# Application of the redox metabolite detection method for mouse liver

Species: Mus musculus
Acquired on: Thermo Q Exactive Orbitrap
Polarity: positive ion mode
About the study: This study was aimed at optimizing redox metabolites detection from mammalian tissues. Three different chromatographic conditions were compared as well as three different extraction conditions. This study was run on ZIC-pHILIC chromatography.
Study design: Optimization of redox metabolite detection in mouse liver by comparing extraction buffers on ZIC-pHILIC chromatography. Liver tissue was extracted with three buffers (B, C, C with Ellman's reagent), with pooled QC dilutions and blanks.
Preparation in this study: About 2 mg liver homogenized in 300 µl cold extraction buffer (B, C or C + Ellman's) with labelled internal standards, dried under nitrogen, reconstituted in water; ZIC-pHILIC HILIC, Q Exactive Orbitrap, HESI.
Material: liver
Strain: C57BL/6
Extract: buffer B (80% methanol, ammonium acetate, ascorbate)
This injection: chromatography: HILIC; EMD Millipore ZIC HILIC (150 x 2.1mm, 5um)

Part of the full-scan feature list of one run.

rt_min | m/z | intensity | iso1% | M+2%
9.25 | 128.082 | 9.9e4 | - | -
9.25 | 492.405 | 7.3e4 | - | -
9.25 | 340.393 | 6.8e4 | - | -
9.25 | 226.180 | 6.8e4 | - | -
9.25 | 612.180 | 5.8e4 | - | -
9.25 | 182.165 | 5.7e4 | - | -
9.25 | 161.092 | 5.7e4 | - | -
9.25 | 178.123 | 4.9e4 | - | -
9.25 | 250.093 | 4.0e4 | - | -
9.28 | 789.130 | 2.7e5 | 30 | -
9.28 | 190.119 | 2.1e5 | - | -
9.28 | 524.056 | 2.1e5 | - | -
9.28 | 914.145 | 2.0e5 | 51 | -
9.28 | 97.991 | 1.8e5 | - | -
9.28 | 319.150 | 1.7e5 | - | -
9.28 | 130.058 | 1.3e5 | - | -
9.28 | 420.015 | 1.1e5 | - | -
9.28 | 152.032 | 1.0e5 | - | -
9.28 | 544.103 | 9.5e4 | - | -
9.28 | 130.039 | 8.9e4 | - | -
9.28 | 482.405 | 8.6e4 | - | -
9.28 | 237.196 | 8.5e4 | - | -
9.28 | 148.096 | 8.3e4 | - | -
9.28 | 342.139 | 6.2e4 | - | -
9.28 | 417.040 | 6.1e4 | - | -
9.28 | 232.154 | 5.3e4 | - | -
9.28 | 127.039 | 4.5e4 | - | -
9.30 | 151.048 | 2.0e5 | - | -
9.30 | 294.227 | 5.7e4 | - | -
9.30 | 800.120 | 5.7e4 | - | -
9.30 | 225.054 | 5.6e4 | - | -
9.30 | 358.163 | 5.2e4 | - | -
9.30 | 310.037 | 4.8e4 | - | -
9.33 | 169.986 | 1.8e5 | - | -
9.33 | 272.171 | 1.8e5 | - | -
9.33 | 811.112 | 1.7e5 | - | -
9.33 | 130.086 | 7.0e4 | - | -
9.33 | 132.102 | 6.9e4 | - | -
9.33 | 262.141 | 6.9e4 | - | -
9.33 | 262.092 | 6.1e4 | - | -
9.33 | 185.032 | 6.1e4 | - | -
9.33 | 117.139 | 5.7e4 | - | -
9.33 | 327.077 | 5.3e4 | - | -
9.33 | 123.117 | 3.7e4 | - | -
9.35 | 212.053 | 2.2e5 | - | -
9.35 | 177.123 | 1.9e5 | - | -
9.35 | 235.129 | 1.7e5 | - | -
9.35 | 436.342 | 1.5e5 | - | -
9.35 | 155.043 | 1.1e5 | - | -
9.35 | 184.181 | 8.8e4 | - | -
9.35 | 580.102 | 8.0e4 | - | -
9.35 | 361.366 | 6.4e4 | - | -
9.35 | 421.322 | 5.3e4 | - | -
9.35 | 232.170 | 4.2e4 | - | -
9.35 | 146.081 | 4.2e4 | - | -
9.35 | 358.980 | 3.8e4 | - | -
9.38 | 464.373 | 1.6e5 | - | -
9.38 | 267.097 | 1.2e5 | - | -
9.38 | 476.394 | 1.1e5 | - | -
9.38 | 143.040 | 3.2e4 | - | -
9.40 | 477.070 | 1.3e5 | - | -
9.40 | 348.089 | 9.1e4 | - | -
9.40 | 471.052 | 7.2e4 | - | -
9.40 | 173.092 | 7.0e4 | - | -
9.40 | 150.112 | 5.8e4 | - | -
9.40 | 304.175 | 5.6e4 | - | -
9.40 | 129.139 | 5.0e4 | - | -
9.40 | 120.044 | 4.9e4 | - | -
9.40 | 424.363 | 4.8e4 | - | -
9.40 | 196.073 | 4.3e4 | - | -
9.40 | 188.130 | 3.8e4 | - | -
9.43 | 326.108 | 2.6e5 | - | -
9.43 | 270.063 | 1.5e5 | - | -
9.43 | 290.087 | 1.2e5 | - | -
9.43 | 168.032 | 8.4e4 | - | -
9.43 | 205.086 | 6.9e4 | - | -
9.43 | 75.093 | 6.5e4 | - | -
9.45 | 617.139 | 2.7e5 | - | -
9.45 | 246.181 | 1.1e5 | - | -
9.45 | 234.062 | 9.0e4 | - | -
9.45 | 204.134 | 7.0e4 | - | -
9.45 | 134.081 | 5.8e4 | - | -
9.45 | 664.462 | 5.7e4 | - | -
9.45 | 124.039 | 4.5e4 | - | -
9.45 | 312.167 | 4.5e4 | - | -
9.45 | 655.153 | 4.1e4 | - | -
9.45 | 230.140 | 3.6e4 | - | -
9.48 | 308.062 | 2.0e5 | - | -
9.48 | 346.037 | 1.7e5 | - | -
9.48 | 87.044 | 1.5e5 | - | -
9.48 | 175.108 | 1.4e5 | - | -
9.48 | 323.145 | 1.1e5 | - | -
9.48 | 639.154 | 1.0e5 | - | -
9.48 | 360.141 | 8.7e4 | - | -
9.48 | 131.081 | 7.0e4 | - | -
9.48 | 437.345 | 6.3e4 | - | -
9.48 | 408.050 | 5.9e4 | - | -
9.48 | 416.373 | 5.8e4 | - | -
9.48 | 236.095 | 5.7e4 | - | -
9.48 | 144.011 | 4.9e4 | - | -
